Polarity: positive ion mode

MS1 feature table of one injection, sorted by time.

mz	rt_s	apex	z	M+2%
346.201	170	1.4e1	-	-
114.965	170	9.1e0	-	-
156.966	170	9.0e0	-	-
155.003	171	3.0e1	-	-
330.993	171	2.2e1	-	-
132.103	171	2.1e1	-	-
143.119	172	1.5e1	-	-
126.957	172	8.3e0	-	-
111.985	174	1.2e1	-	-
142.968	174	1.2e1	-	-
154.998	174	2.7e1	-	-
186.958	174	2.5e1	-	-
114.972	174	1.5e1	-	-
110.015	174	1.0e1	-	-
130.968	175	4.4e1	1	-
229.149	175	2.7e1	-	-
159.960	175	1.7e1	-	-
135.100	176	2.3e1	-	-
319.133	176	4.1e1	-	-
128.950	177	3.8e1	-	-
169.979	177	1.3e1	-	-
102.090	178	2.9e1	-	-
112.958	178	1.1e1	-	-
143.960	179	1.1e1	-	-
111.018	179	3.3e1	-	-
115.962	181	1.5e1	-	-
114.970	182	1.4e1	-	-
111.983	182	1.2e1	-	-
206.041	184	1.7e1	-	-
229.153	186	5.4e1	-	-
128.952	186	5.2e1	-	-
229.158	186	4.6e1	-	-
158.002	186	1.2e1	-	-
757.166	187	5.2e1	1	-
102.091	187	2.7e1	-	-
154.996	187	2.3e1	-	-
759.152	187	9.1e0	-	-
280.119	188	1.0e1	-	-
115.966	189	1.9e1	-	-
130.966	190	4.5e1	-	-
